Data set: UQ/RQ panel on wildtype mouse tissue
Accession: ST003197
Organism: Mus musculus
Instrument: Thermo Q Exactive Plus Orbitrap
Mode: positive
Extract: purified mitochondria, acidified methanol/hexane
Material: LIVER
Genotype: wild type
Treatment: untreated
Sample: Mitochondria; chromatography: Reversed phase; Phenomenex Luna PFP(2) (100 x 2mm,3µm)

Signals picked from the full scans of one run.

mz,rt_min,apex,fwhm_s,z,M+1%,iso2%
861.520,2.50,2.3e4,6,-,-,-
862.539,2.50,2.0e4,3,-,-,-
840.559,2.50,2.4e4,1,-,-,-
884.510,2.52,1.7e4,1,-,-,-
874.524,2.53,1.7e4,3,-,-,-
903.593,2.53,2.6e4,4,-,-,-
821.590,2.53,2.2e4,11,-,-,-
856.566,2.53,1.7e4,2,-,-,-
777.561,2.54,2.1e4,43,-,-,-
886.548,2.54,2.9e4,46,-,-,-
880.596,2.58,1.7e4,2,-,-,-
928.766,2.59,3.8e4,2,1,47,-
883.523,2.59,1.7e4,39,-,-,-
798.606,2.60,2.8e4,2,-,-,-
840.554,2.60,2.8e4,27,-,-,-
912.563,2.60,3.0e4,58,-,-,-
763.596,2.61,5.9e4,131,-,-,-
789.630,2.61,4.3e4,30,-,-,-
848.542,2.61,3.7e4,4,-,-,-
681.483,2.61,2.0e4,13,-,-,-
844.535,2.62,2.7e4,27,-,-,-
821.593,2.62,2.4e4,5,-,-,-
620.518,2.62,2.4e4,2,-,-,-
852.553,2.62,2.3e4,4,1,68,-
903.576,2.62,2.7e4,1,-,-,-
802.540,2.62,2.3e4,5,1,61,-
832.249,2.62,2.1e4,10,-,-,-
758.343,2.62,1.9e4,6,-,-,-
854.574,2.63,3.3e4,6,1,50,-
929.767,2.63,2.5e4,5,-,-,-
822.565,2.63,2.3e4,2,-,-,-
862.539,2.63,1.7e4,5,-,-,-
875.535,2.63,1.6e4,4,-,-,-
754.542,2.63,2.5e4,5,-,-,-
918.550,2.63,1.8e4,4,-,-,-
872.713,2.63,2.1e4,7,-,-,-
736.572,2.63,1.7e4,7,-,-,-
850.564,2.63,3.1e4,7,1,53,-
758.276,2.63,2.6e4,6,-,-,-
819.579,2.63,2.4e4,10,-,-,-
868.530,2.63,2.0e4,7,1,54,-
900.552,2.64,1.8e4,8,-,-,-
874.529,2.64,2.5e4,5,-,-,-
916.532,2.64,2.1e4,5,-,-,-
942.493,2.64,2.0e4,1,-,-,-
884.521,2.64,2.2e4,29,-,-,-
842.521,2.64,3.5e4,45,-,-,-
730.560,2.65,2.3e4,13,1,44,-
902.575,2.65,5.2e4,7,-,-,-
927.519,2.65,1.9e4,93,-,-,-
758.797,2.65,1.9e4,26,-,-,-
798.606,2.66,2.7e4,6,-,-,-
822.587,2.66,2.4e4,3,-,-,-
850.554,2.66,2.0e4,2,-,-,-
941.488,2.66,2.3e4,4,-,-,-
754.551,2.67,1.9e4,7,1,40,-
903.594,2.67,2.8e4,8,-,-,-
620.425,2.67,1.7e4,1,-,-,-
942.489,2.68,1.9e4,7,-,-,-
730.561,2.68,2.1e4,18,1,44,-
768.661,2.69,2.1e4,2,-,-,-
856.568,2.69,2.0e4,6,-,-,-
814.686,2.69,2.3e4,4,-,-,-
850.537,2.69,1.6e4,2,-,-,-
821.589,2.70,2.1e4,2,-,-,-
815.560,2.70,2.0e4,2,-,-,-
880.602,2.71,1.7e4,3,-,-,-
858.504,2.71,4.1e4,15,-,-,-
863.561,2.72,1.8e4,4,-,-,-
850.553,2.72,1.8e4,1,-,-,-
881.514,2.72,1.7e4,15,-,-,-
900.548,2.74,1.7e4,12,-,-,-
753.557,2.75,1.7e4,18,-,-,-
850.551,2.75,1.6e4,1,-,-,-
941.483,2.76,2.4e4,58,-,-,-
832.242,2.76,2.1e4,4,-,-,-
821.587,2.77,2.0e4,2,-,-,-
884.520,2.78,1.8e4,15,-,-,-
759.216,2.79,2.1e4,10,-,-,-
850.551,2.80,1.7e4,3,-,-,-
862.539,2.81,2.0e4,9,-,-,-
832.248,2.81,2.0e4,5,-,-,-
929.772,2.81,2.3e4,11,-,-,-
821.593,2.81,2.2e4,1,-,-,-
748.572,2.81,1.9e4,27,-,-,-
753.556,2.81,1.6e4,20,-,-,-
861.526,2.81,2.3e4,24,-,-,-
874.514,2.81,1.9e4,7,1,65,-
709.512,2.82,2.2e4,51,-,-,-
863.558,2.82,1.9e4,21,1,75,48
821.581,2.82,1.7e4,3,-,-,-
798.606,2.83,2.8e4,7,-,-,-
852.555,2.83,1.7e4,2,1,58,-
840.559,2.84,2.5e4,2,-,-,-
907.619,2.84,5.0e4,158,-,-,-
902.570,2.84,5.0e4,1,-,-,-
912.565,2.84,2.6e4,73,-,-,-
821.590,2.84,2.1e4,1,-,-,-
886.555,2.85,2.7e4,1,-,-,-
672.528,2.85,1.8e4,7,-,-,-
852.547,2.85,1.9e4,1,-,-,-
754.554,2.85,1.7e4,55,-,-,-
848.544,2.85,1.7e4,2,-,-,-
854.566,2.85,1.9e4,5,-,-,-
802.537,2.85,1.7e4,5,-,-,-
856.591,2.86,4.0e4,4,-,-,-
671.531,2.86,1.7e4,3,-,-,-
850.554,2.86,2.4e4,9,-,-,-
758.269,2.86,1.8e4,1,-,-,-
805.557,2.86,3.5e4,7,-,-,-
832.247,2.87,2.2e4,13,-,-,-
821.588,2.87,1.7e4,2,-,-,-
862.538,2.87,1.7e4,7,-,-,-
829.554,2.87,2.2e4,8,-,-,-
840.554,2.88,2.7e4,15,-,-,-
844.534,2.88,2.0e4,12,-,-,-
861.519,2.88,2.0e4,1,-,-,-
902.572,2.88,5.2e4,4,-,-,-
874.521,2.88,1.8e4,5,-,-,-
858.508,2.89,4.1e4,60,-,-,-
822.582,2.90,1.7e4,3,-,-,-
883.523,2.91,1.8e4,61,-,-,-
759.216,2.91,1.9e4,2,-,-,-
881.513,2.91,1.6e4,4,-,-,-
798.610,2.92,2.6e4,3,-,-,-
931.517,2.92,2.4e4,14,-,-,-
902.584,2.92,5.2e4,4,-,-,-
821.597,2.92,1.8e4,2,-,-,-
709.517,2.92,1.9e4,2,-,-,-
861.525,2.93,2.4e4,26,-,-,-
631.558,2.94,2.6e4,58,-,-,-
842.522,2.95,2.2e4,55,-,-,-
931.514,2.96,2.0e4,3,1,58,-
902.571,2.97,5.0e4,4,-,-,-
880.582,2.97,1.8e4,2,-,-,-
818.590,2.98,2.1e4,1,-,-,-
818.583,2.99,2.5e4,1,-,-,-
874.513,3.00,1.7e4,8,-,-,-
860.507,3.01,3.3e4,61,-,-,-
931.519,3.01,2.3e4,28,-,-,-
884.522,3.01,1.8e4,18,-,-,-
730.561,3.04,2.0e4,23,-,-,-
856.567,3.04,1.8e4,10,-,-,-
850.553,3.04,1.8e4,9,1,65,-
818.586,3.05,2.3e4,44,-,-,-
862.536,3.08,1.8e4,11,-,-,-
753.564,3.11,1.8e4,26,-,-,-
882.511,3.12,1.6e4,38,-,-,-
852.550,3.18,1.8e4,50,-,-,-
874.518,3.20,1.6e4,13,-,-,-
814.686,3.23,2.5e4,31,-,-,-
850.552,3.30,1.9e4,2,-,-,-
740.523,3.31,1.8e4,36,-,-,-
862.542,3.32,1.7e4,28,-,-,-
880.582,3.36,1.7e4,41,-,-,-
832.245,3.38,2.1e4,65,-,-,-
868.531,3.39,1.8e4,30,-,-,-
856.591,3.42,2.1e4,4,-,-,-
730.559,3.42,1.7e4,15,-,-,-
861.527,3.45,2.6e4,35,-,-,-
840.557,3.46,2.6e4,39,-,-,-
931.509,3.46,2.1e4,8,-,-,-
736.479,3.49,3.7e4,16,-,-,-
737.494,3.51,2.1e4,14,-,-,-
759.216,3.52,2.1e4,55,-,-,-
709.519,3.56,1.7e4,3,-,-,-
814.686,3.59,2.8e4,27,-,-,-
874.521,3.60,1.8e4,7,-,-,-
881.497,3.60,1.7e4,6,-,-,-
931.510,3.66,2.3e4,6,1,42,-
903.591,3.78,3.3e4,67,-,-,-
700.570,3.78,1.8e4,7,-,-,-
814.707,3.80,2.6e4,4,-,-,-
730.564,3.84,2.3e4,20,-,-,-
862.537,3.84,1.8e4,28,-,-,-
822.611,3.85,2.1e4,4,-,-,-
874.525,3.85,2.1e4,14,-,-,-
754.558,3.86,2.3e4,7,-,-,-
686.200,3.86,1.9e4,26,-,-,-
886.549,3.87,4.0e4,32,-,-,-
890.588,3.89,4.3e4,86,-,-,-
655.572,3.89,2.2e4,3,-,-,-
883.536,3.89,2.0e4,7,-,-,-
601.521,3.90,5.9e4,174,-,-,-
850.556,3.90,3.5e4,13,-,-,-
918.561,3.90,1.7e4,6,-,-,-
931.535,3.90,1.7e4,4,-,-,-
600.511,3.91,3.8e4,81,-,-,-
653.549,3.91,3.5e4,41,1,49,-
802.537,3.91,3.4e4,7,1,67,-
842.536,3.91,3.1e4,8,-,-,-
874.539,3.91,2.6e4,5,-,-,-
823.598,3.91,2.5e4,6,-,-,-
641.549,3.91,2.3e4,20,-,-,-
884.522,3.91,2.3e4,39,-,-,-
760.291,3.91,2.3e4,14,-,-,-
900.551,3.91,2.3e4,22,-,-,-
758.342,3.91,2.2e4,13,-,-,-
736.486,3.91,2.0e4,5,-,-,-
655.563,3.91,1.9e4,10,-,-,-
908.603,3.91,1.8e4,13,-,-,-
916.544,3.91,1.7e4,7,-,-,-
854.573,3.92,5.0e4,7,1,54,-
754.549,3.92,4.0e4,3,1,45,-
878.581,3.92,3.5e4,84,-,-,-
758.277,3.92,3.3e4,14,1,49,-
758.855,3.92,3.0e4,12,-,-,-
844.539,3.92,2.9e4,12,1,47,-
760.215,3.92,2.7e4,79,1,45,-
852.559,3.92,2.6e4,7,1,61,-
950.754,3.92,2.4e4,12,-,-,-
834.257,3.92,1.9e4,17,-,-,-
914.764,3.92,1.8e4,12,-,-,-
865.544,3.92,1.8e4,10,-,-,-
872.551,3.92,1.7e4,8,-,-,-
881.515,3.92,1.6e4,36,-,-,-
858.612,3.93,4.6e4,6,-,-,-
758.799,3.93,2.5e4,10,-,-,-
712.493,3.93,1.9e4,13,1,59,-
866.535,3.93,1.7e4,7,1,87,94
861.617,3.95,2.2e4,6,1,83,-
874.716,3.95,2.1e4,6,-,-,-
891.565,3.95,1.7e4,9,-,-,-
605.549,3.96,3.8e4,25,1,29,-
616.462,3.96,2.7e4,5,-,-,-
863.557,3.96,2.0e4,6,-,-,-
721.562,3.96,1.7e4,5,-,-,-
613.516,3.96,1.6e4,13,-,-,-
898.730,3.97,2.2e4,9,-,-,-
685.398,3.97,1.7e4,5,-,-,-
800.615,3.98,3.6e4,12,-,-,-
623.503,3.98,3.4e4,13,1,53,-
622.493,3.98,3.0e4,6,-,-,-
826.568,3.98,2.6e4,14,-,-,-
703.534,3.98,2.3e4,4,-,-,-
816.544,3.98,2.3e4,10,-,-,-
901.563,3.98,1.8e4,15,-,-,-
621.499,3.99,4.7e4,7,-,-,-
848.609,3.99,3.4e4,9,-,-,-
926.757,3.99,2.8e4,11,-,-,-
884.539,3.99,2.2e4,4,-,-,-
858.530,4.00,3.3e4,17,-,-,-
736.579,4.00,2.1e4,10,-,-,-
606.464,4.00,2.1e4,6,-,-,-
865.535,4.00,1.9e4,7,-,-,-
824.619,4.01,3.7e4,6,-,-,-
877.543,4.01,2.7e4,3,-,-,-
815.687,4.01,2.5e4,5,-,-,-
892.537,4.01,1.9e4,8,-,-,-
822.605,4.02,5.7e4,13,-,-,-
860.630,4.02,5.7e4,10,1,64,-
742.541,4.02,4.7e4,14,-,-,-
886.758,4.02,4.5e4,9,1,60,-
824.596,4.02,4.0e4,9,-,-,-
819.591,4.02,3.0e4,10,-,-,-
846.608,4.02,2.6e4,11,-,-,-
849.617,4.02,2.3e4,10,-,-,-
900.561,4.02,2.1e4,4,-,-,-
675.505,4.02,1.6e4,4,-,-,-
617.462,4.02,1.6e4,5,-,-,-
779.583,4.03,3.6e4,14,-,-,-
693.541,4.03,2.8e4,2,-,-,-
777.568,4.03,2.6e4,10,-,-,-
912.772,4.03,1.8e4,11,-,-,-
854.589,4.04,3.0e4,19,-,-,-
781.094,4.05,3.6e4,3,-,-,-
728.571,4.05,3.3e4,10,-,-,-
825.609,4.05,2.1e4,13,-,-,-
721.551,4.05,1.6e4,8,-,-,-
776.574,4.06,4.3e4,8,1,55,-
886.772,4.06,4.2e4,3,-,-,-
704.534,4.06,2.7e4,14,-,-,-
819.602,4.06,2.4e4,7,-,-,-
729.555,4.06,2.1e4,7,-,-,-
852.422,4.06,1.8e4,4,-,-,-
767.537,4.07,5.1e4,17,-,-,-
775.605,4.07,3.4e4,22,-,-,-
938.448,4.07,2.4e4,7,1,45,-
862.646,4.07,2.4e4,11,-,-,-
723.511,4.08,4.7e4,8,1,46,-
645.494,4.08,3.6e4,6,-,-,-
635.978,4.08,3.6e4,5,-,-,-
908.548,4.08,3.2e4,4,-,-,-
694.547,4.08,2.0e4,4,-,-,-
728.582,4.09,3.0e4,4,-,-,-
952.578,4.09,2.2e4,6,-,-,-
625.393,4.09,2.1e4,6,-,-,-
632.638,4.09,1.7e4,12,-,-,-
817.447,4.10,5.2e4,12,-,-,-
603.528,4.10,4.9e4,2,-,-,-
660.489,4.10,4.1e4,15,-,-,-
841.533,4.10,3.6e4,7,-,-,-
605.406,4.10,2.8e4,15,-,-,-
833.441,4.10,2.7e4,7,-,-,-
908.535,4.10,2.7e4,10,-,-,-
848.644,4.10,2.5e4,22,-,-,-
637.393,4.10,1.8e4,9,-,-,-
611.182,4.10,1.7e4,6,-,-,-
715.523,4.11,4.5e4,4,-,-,-
645.505,4.11,4.0e4,14,-,-,-
604.392,4.11,2.2e4,4,-,-,-
862.637,4.11,1.9e4,13,-,-,-
853.604,4.11,1.6e4,3,-,-,-
804.588,4.12,3.3e4,7,-,-,-
630.466,4.12,2.4e4,10,-,-,-
676.424,4.12,2.4e4,7,-,-,-
839.126,4.13,3.6e4,11,-,-,-
839.650,4.13,3.1e4,9,-,-,-
721.476,4.13,3.1e4,4,-,-,-
638.656,4.13,2.7e4,10,1,35,-
831.595,4.13,2.5e4,3,-,-,-
708.029,4.13,2.3e4,14,1,49,-
618.427,4.13,2.2e4,9,-,-,-
878.502,4.14,5.7e4,10,-,-,-
629.512,4.14,4.5e4,11,-,-,-
707.537,4.14,3.9e4,5,-,-,-
674.501,4.14,3.7e4,4,-,-,-
752.064,4.15,5.0e4,9,-,-,-
670.513,4.15,4.5e4,10,1,60,-
698.524,4.15,3.7e4,5,-,-,-
879.492,4.15,3.1e4,10,1,38,-
696.516,4.15,2.8e4,9,-,-,-
799.568,4.15,1.8e4,5,-,-,-
608.482,4.16,2.9e4,12,-,-,-
868.146,4.16,2.8e4,9,-,-,-
795.441,4.16,2.6e4,7,-,-,-
920.708,4.16,2.6e4,6,-,-,-
876.673,4.16,2.6e4,7,-,-,-
702.389,4.16,2.0e4,4,-,-,-
687.551,4.17,4.5e4,14,-,-,-
635.989,4.17,4.3e4,10,-,-,-
698.537,4.17,4.1e4,12,-,-,-
607.478,4.17,2.7e4,8,-,-,-
743.551,4.17,2.7e4,17,-,-,-
638.535,4.17,2.4e4,7,-,-,-
682.481,4.17,2.4e4,8,-,-,-
675.502,4.17,2.4e4,6,-,-,-
712.577,4.17,2.1e4,4,-,-,-
694.026,4.18,5.1e4,14,-,-,-
710.500,4.18,2.5e4,7,-,-,-
789.611,4.18,2.4e4,5,-,-,-
881.285,4.18,1.8e4,7,-,-,-
723.044,4.19,5.0e4,14,1,18,-
626.496,4.19,3.4e4,10,-,-,-
665.009,4.20,5.4e4,10,-,-,-
701.403,4.20,5.1e4,7,1,53,-
781.084,4.20,4.9e4,9,1,22,-
766.537,4.20,4.6e4,9,-,-,-
884.689,4.20,4.0e4,7,-,-,-
832.631,4.20,4.0e4,7,-,-,-
776.586,4.20,3.5e4,14,-,-,-
939.514,4.20,2.4e4,6,-,-,-
837.626,4.20,2.3e4,4,-,-,-
685.539,4.20,2.2e4,4,-,-,-
917.689,4.20,2.2e4,7,-,-,-
795.598,4.20,2.1e4,4,-,-,-
932.671,4.20,1.9e4,7,-,-,-
897.165,4.20,1.8e4,7,-,-,-
649.987,4.20,1.7e4,10,-,-,-
634.980,4.20,1.7e4,15,-,-,-
838.633,4.21,5.3e4,11,-,-,-
610.502,4.21,4.2e4,7,-,-,-
657.530,4.21,3.7e4,5,-,-,-
692.530,4.21,3.3e4,10,-,-,-
704.520,4.21,3.2e4,21,-,-,-
636.495,4.21,2.7e4,4,-,-,-
668.535,4.21,2.5e4,5,1,49,-
630.621,4.21,2.3e4,16,-,-,-
766.068,4.21,2.1e4,11,-,-,-
847.622,4.21,2.1e4,7,-,-,-
669.419,4.21,1.9e4,19,-,-,-
933.696,4.21,1.9e4,4,-,-,-
824.108,4.21,1.8e4,9,-,-,-
616.466,4.22,5.1e4,22,-,-,-
649.496,4.22,5.0e4,14,-,-,-
852.625,4.22,4.5e4,10,-,-,-
823.615,4.22,4.4e4,9,-,-,-
810.107,4.22,3.8e4,12,-,-,-
773.433,4.22,3.8e4,20,-,-,-
686.402,4.22,3.7e4,9,-,-,-
817.465,4.22,3.3e4,5,-,-,-
830.614,4.22,3.3e4,10,-,-,-
816.651,4.22,2.8e4,7,-,-,-
854.574,4.22,2.3e4,6,-,-,-
910.712,4.22,2.2e4,8,-,-,-
851.627,4.23,4.6e4,9,-,-,-
742.564,4.23,4.2e4,8,1,73,-
617.466,4.23,3.9e4,7,-,-,-
633.991,4.23,3.5e4,12,-,-,-
697.515,4.23,2.5e4,6,-,-,-
952.717,4.23,2.5e4,4,-,-,-
908.710,4.23,2.4e4,5,-,-,-
679.008,4.23,2.4e4,9,-,-,-
641.483,4.23,2.2e4,8,-,-,-
669.516,4.23,2.2e4,3,-,-,-
969.694,4.23,1.8e4,6,-,-,-
728.588,4.24,5.1e4,6,-,-,-
640.546,4.24,4.7e4,7,-,-,-
925.677,4.24,3.3e4,10,-,-,-
882.669,4.24,2.1e4,6,-,-,-
